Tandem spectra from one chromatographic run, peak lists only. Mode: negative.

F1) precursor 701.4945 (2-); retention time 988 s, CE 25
1144.3816 (6)
1121.7428 (6)
701.4965 (7)
417.2404 (8)
391.2255 (25)
282.2535 (10)
281.2481 (100)
256.2361 (9)
255.2328 (69)
152.9947 (11)

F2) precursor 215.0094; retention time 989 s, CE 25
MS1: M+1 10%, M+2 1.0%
215.1275 (1)
215.0588 (1)
215.0481 (1)
215.0093 (100)
214.9700 (1)
214.9610 (1)

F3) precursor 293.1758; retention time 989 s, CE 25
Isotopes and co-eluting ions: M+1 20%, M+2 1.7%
293.1774 (59)
249.1855 (19)
236.1050 (100)
221.1542 (69)
220.1461 (14)
208.0654 (3)
193.1591 (35)

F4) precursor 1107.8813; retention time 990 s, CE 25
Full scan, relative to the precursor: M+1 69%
1107.8918 (100)
851.6406 (41)
558.4533 (25)
403.3559 (24)
283.2646 (27)
279.2331 (43)

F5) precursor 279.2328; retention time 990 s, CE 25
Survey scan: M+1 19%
279.2327 (100)
154.0823 (1)

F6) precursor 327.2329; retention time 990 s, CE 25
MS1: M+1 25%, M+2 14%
327.2286 (100)
301.2232 (17)
283.2448 (67)
283.1236 (12)
278.2303 (13)
75.0074 (15)

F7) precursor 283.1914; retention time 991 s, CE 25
283.1953 (100)
270.2974 (11)
265.1806 (28)
239.2022 (17)
215.0088 (18)
175.8397 (12)
150.1030 (11)

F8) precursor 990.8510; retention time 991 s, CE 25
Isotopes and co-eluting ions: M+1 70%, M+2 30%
792.4445 (11)
763.3255 (11)
651.0063 (11)
422.2467 (12)
327.2338 (100)
301.2536 (17)
301.2118 (44)
283.2430 (38)
250.7486 (10)
168.0475 (13)

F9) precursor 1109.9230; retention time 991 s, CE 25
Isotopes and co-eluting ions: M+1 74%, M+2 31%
1049.9042 (100)
767.6440 (43)
765.6281 (12)
301.2098 (19)
283.2660 (9)
281.2478 (32)
168.0420 (11)
78.9582 (5)

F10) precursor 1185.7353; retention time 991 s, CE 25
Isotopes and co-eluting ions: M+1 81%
1185.7434 (67)
695.4634 (18)
680.9809 (18)
433.2349 (61)
415.2271 (41)
301.2135 (20)
281.2511 (16)
279.2333 (100)
152.9950 (93)
78.9578 (16)

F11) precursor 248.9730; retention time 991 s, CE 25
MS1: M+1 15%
248.9728 (100)
112.9846 (2)

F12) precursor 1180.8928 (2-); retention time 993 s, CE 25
2141.5767 (37)
1344.8490 (43)
1146.2228 (36)
568.3002 (38)
301.2317 (95)
281.2479 (100)
279.2330 (89)
113.4574 (35)
110.9457 (38)
78.6736 (41)

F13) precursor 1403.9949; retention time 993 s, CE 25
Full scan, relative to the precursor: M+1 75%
1404.0048 (64)
1195.3708 (9)
673.4822 (65)
409.2357 (17)
391.2245 (48)
281.2487 (51)
255.2326 (100)
229.9504 (10)
152.9960 (36)
78.9579 (24)

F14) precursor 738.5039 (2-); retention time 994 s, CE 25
738.5039 (20)
415.2271 (23)
308.2672 (13)
307.2635 (35)
303.2331 (29)
301.2348 (19)
281.2480 (36)
280.2361 (15)
279.2326 (100)
152.9947 (14)

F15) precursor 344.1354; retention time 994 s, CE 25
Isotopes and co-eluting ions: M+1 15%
301.2332 (100)
208.7740 (24)
159.3777 (22)
127.3988 (20)
110.0519 (20)

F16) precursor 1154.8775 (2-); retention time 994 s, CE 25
1935.3792 (19)
1495.8900 (19)
1459.6111 (19)
475.4363 (19)
301.2322 (36)
281.2477 (100)
280.2398 (20)
279.2321 (75)
255.2347 (22)
87.6559 (22)

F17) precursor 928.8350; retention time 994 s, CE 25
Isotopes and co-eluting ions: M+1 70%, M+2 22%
301.2336 (25)
279.2326 (100)
272.1621 (7)
259.8990 (7)

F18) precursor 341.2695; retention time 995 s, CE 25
301.2273 (27)
297.2436 (44)
283.2639 (37)
119.0339 (23)
93.8787 (20)
89.0232 (25)
75.0074 (100)

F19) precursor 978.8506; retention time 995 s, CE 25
317.7560 (56)
303.2327 (100)
187.2877 (56)
170.3131 (50)
154.3520 (48)
147.9778 (51)

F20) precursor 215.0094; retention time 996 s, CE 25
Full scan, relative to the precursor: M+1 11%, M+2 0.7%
215.1275 (1)
215.0585 (1)
215.0485 (1)
215.0093 (100)
214.9706 (1)
214.9608 (1)

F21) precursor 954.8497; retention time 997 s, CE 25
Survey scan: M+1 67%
550.3923 (16)
335.0592 (14)
301.2136 (31)
279.2327 (100)
163.8155 (20)
90.0717 (14)
76.9735 (13)

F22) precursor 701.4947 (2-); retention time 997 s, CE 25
1033.4502 (9)
712.4818 (8)
391.2256 (25)
282.2521 (10)
281.2481 (100)
256.2365 (17)
255.2328 (73)
167.8784 (9)
152.9957 (11)
78.6716 (9)

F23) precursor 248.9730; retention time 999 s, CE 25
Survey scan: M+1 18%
248.9729 (100)
112.9846 (2)

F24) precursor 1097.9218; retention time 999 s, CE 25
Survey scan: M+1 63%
1037.8995 (100)
781.6594 (24)
771.6381 (3)
753.6279 (45)
283.2642 (22)
255.2316 (14)
168.0420 (14)
78.9578 (4)

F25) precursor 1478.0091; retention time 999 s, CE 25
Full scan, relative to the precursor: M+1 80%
1477.9915 (44)
697.4810 (29)
415.2261 (54)
307.2630 (24)
301.2108 (42)
281.2469 (22)
280.2361 (21)
279.2324 (100)
152.9947 (55)
78.9579 (43)

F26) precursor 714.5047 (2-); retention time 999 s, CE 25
714.5057 (44)
546.2191 (9)
391.2252 (11)
307.2637 (14)
301.2104 (20)
282.2523 (9)
281.2495 (46)
279.2327 (100)
255.2316 (44)
146.0716 (9)

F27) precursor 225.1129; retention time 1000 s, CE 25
225.1129 (100)
207.1027 (17)
192.8900 (41)
181.1221 (23)
181.0861 (14)
180.9479 (14)
164.8950 (49)
163.8869 (29)
163.1117 (14)
148.8999 (23)

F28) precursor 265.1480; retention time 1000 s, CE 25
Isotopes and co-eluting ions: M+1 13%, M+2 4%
265.1476 (100)
96.9587 (5)

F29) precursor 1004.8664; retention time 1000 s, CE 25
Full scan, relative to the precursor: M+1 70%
327.2324 (100)
283.2431 (35)
197.4454 (5)
191.7337 (6)
145.5376 (5)
87.6577 (7)

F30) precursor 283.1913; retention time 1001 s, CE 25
283.1949 (100)
265.1800 (21)
239.2022 (9)
222.1624 (8)
221.1904 (16)
127.9129 (9)

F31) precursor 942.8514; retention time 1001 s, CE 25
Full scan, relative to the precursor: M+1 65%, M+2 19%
621.3601 (21)
301.2328 (27)
281.2491 (59)
279.2330 (100)
228.0895 (35)
226.0187 (20)
79.9959 (18)

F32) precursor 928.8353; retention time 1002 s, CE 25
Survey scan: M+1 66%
301.2386 (40)
279.2329 (100)
197.1246 (23)
194.5453 (22)
155.3895 (24)
92.5370 (24)
85.7200 (21)
78.6741 (27)

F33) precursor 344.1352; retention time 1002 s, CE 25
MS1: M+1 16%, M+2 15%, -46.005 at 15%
336.2804 (48)
301.2133 (100)
185.1771 (49)
174.8365 (55)
112.9853 (46)
100.8814 (48)
79.0916 (46)

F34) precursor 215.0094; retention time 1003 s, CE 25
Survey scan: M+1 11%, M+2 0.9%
215.1277 (1)
215.0092 (100)
214.9594 (1)

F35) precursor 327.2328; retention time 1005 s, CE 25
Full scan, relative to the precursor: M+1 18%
327.2292 (100)
283.2437 (62)
228.0344 (19)
168.0603 (11)
75.0076 (24)

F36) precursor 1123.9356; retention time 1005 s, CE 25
1064.9192 (100)
782.6569 (18)
780.6452 (35)
566.8802 (11)
301.2297 (9)
283.2641 (17)
282.2500 (9)
228.2057 (16)
220.2603 (10)
122.9189 (9)

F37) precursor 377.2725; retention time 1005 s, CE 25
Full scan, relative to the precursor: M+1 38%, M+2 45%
308.0779 (47)
301.2312 (100)
299.7268 (49)
269.1655 (45)
254.2457 (47)
234.2930 (53)
217.8071 (53)

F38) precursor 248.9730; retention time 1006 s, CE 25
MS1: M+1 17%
248.9729 (100)
112.9846 (3)

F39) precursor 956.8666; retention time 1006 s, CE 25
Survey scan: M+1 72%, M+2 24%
301.2166 (5)
281.2484 (100)

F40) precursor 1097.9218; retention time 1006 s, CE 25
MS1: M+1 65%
1037.9003 (100)
781.6609 (28)
753.6271 (43)
549.0263 (3)
301.2243 (4)
283.2642 (22)
255.2326 (12)
168.0426 (13)
134.8897 (3)
78.9577 (4)

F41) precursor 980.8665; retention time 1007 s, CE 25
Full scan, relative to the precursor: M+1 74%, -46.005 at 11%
787.4978 (7)
426.1306 (6)
303.2329 (100)
301.2314 (8)
292.3421 (6)

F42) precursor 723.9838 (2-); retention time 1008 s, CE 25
917.2515 (4)
417.2397 (5)
416.2281 (6)
415.2251 (17)
301.2329 (5)
281.2488 (24)
280.2364 (26)
279.2329 (100)
279.1981 (5)
152.9948 (12)

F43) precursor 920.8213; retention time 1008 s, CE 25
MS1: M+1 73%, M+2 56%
901.0219 (44)
742.6083 (79)
731.7214 (53)
430.7657 (45)
396.7811 (51)
393.7927 (48)
301.2401 (56)
301.2063 (100)
112.9843 (42)
110.9486 (48)

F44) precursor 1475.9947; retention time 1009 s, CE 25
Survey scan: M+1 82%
1475.9855 (42)
1231.7421 (12)
723.4957 (23)
695.4689 (19)
415.2256 (42)
307.2643 (19)
301.2170 (42)
279.2322 (100)
152.9950 (35)
78.9578 (19)

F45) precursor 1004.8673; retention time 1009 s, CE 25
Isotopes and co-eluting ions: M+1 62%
921.1736 (30)
617.9946 (28)
545.8153 (34)
354.3849 (34)
327.2321 (100)
325.0367 (36)
301.2370 (65)
283.2426 (38)
251.8960 (35)
110.9466 (29)

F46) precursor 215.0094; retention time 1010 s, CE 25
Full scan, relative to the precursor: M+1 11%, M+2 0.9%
215.1275 (1)
215.0583 (1)
215.0486 (1)
215.0093 (100)
214.9608 (1)

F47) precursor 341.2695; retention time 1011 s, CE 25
341.2734 (25)
301.2186 (83)
297.2434 (53)
283.2642 (33)
281.0880 (36)
239.0413 (20)
179.0562 (25)
89.0237 (24)
75.0076 (100)

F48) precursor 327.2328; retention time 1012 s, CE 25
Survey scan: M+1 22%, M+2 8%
327.2292 (100)
301.2378 (32)
301.1983 (30)
283.2431 (69)
253.8864 (15)
229.1948 (24)
85.9642 (15)
75.0076 (26)

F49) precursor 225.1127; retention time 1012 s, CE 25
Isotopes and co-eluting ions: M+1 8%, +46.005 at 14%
225.1123 (100)
207.1020 (16)
192.8891 (18)
181.1230 (14)
181.0861 (12)
164.8940 (27)
163.8864 (12)
147.0210 (10)
141.1557 (10)
137.0953 (10)

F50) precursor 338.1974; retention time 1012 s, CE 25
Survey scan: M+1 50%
301.2379 (100)
250.8698 (25)
110.9422 (32)
97.7576 (22)
81.1632 (22)

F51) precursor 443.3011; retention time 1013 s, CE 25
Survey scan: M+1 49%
326.3146 (42)
231.2708 (54)
175.8730 (47)
168.0700 (56)
164.8883 (48)
113.0238 (100)

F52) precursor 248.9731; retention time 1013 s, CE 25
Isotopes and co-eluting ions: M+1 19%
248.9729 (100)
112.9845 (2)

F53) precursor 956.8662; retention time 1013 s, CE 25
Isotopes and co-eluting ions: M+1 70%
301.2077 (5)
281.2498 (13)
279.2326 (100)
110.9461 (3)

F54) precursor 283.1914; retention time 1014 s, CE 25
283.1950 (100)
265.1804 (24)
221.1921 (11)
215.0090 (14)
111.9526 (9)

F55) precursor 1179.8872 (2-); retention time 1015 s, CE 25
773.0342 (24)
753.1754 (23)
614.4116 (22)
368.9702 (23)
279.2325 (100)
231.2762 (21)
144.8899 (25)
98.0519 (20)
96.9294 (22)
81.6162 (22)

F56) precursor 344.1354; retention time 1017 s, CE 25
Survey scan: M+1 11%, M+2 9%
301.2140 (100)
198.6156 (17)
168.0642 (18)
152.5903 (19)
98.2779 (20)
81.9028 (18)

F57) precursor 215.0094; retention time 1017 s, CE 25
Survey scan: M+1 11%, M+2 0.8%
215.1279 (1)
215.0582 (1)
215.0484 (1)
215.0093 (100)
214.9706 (1)
214.9607 (1)

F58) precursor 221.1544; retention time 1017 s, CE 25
221.1540 (100)
189.8879 (8)
188.8871 (18)
177.0904 (6)
177.0341 (26)
161.8934 (7)
160.8925 (29)
159.8840 (13)
152.0470 (17)
144.8963 (14)

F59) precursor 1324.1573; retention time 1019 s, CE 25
311.7281 (19)
301.2124 (100)
176.8591 (18)
109.1323 (18)

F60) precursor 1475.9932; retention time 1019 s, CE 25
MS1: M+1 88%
1475.9974 (47)
723.4991 (27)
695.4670 (18)
433.2371 (19)
415.2258 (29)
279.2328 (100)
231.0909 (13)
152.9950 (42)
110.9457 (10)
78.9580 (12)

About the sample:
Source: Mus musculus
Instrument: Thermo Q Exactive Plus Orbitrap
Treatment: 24 h fasting, no NAC
Method: negative mode, reversed phase C18
Material: liver
Genotype: wild type
This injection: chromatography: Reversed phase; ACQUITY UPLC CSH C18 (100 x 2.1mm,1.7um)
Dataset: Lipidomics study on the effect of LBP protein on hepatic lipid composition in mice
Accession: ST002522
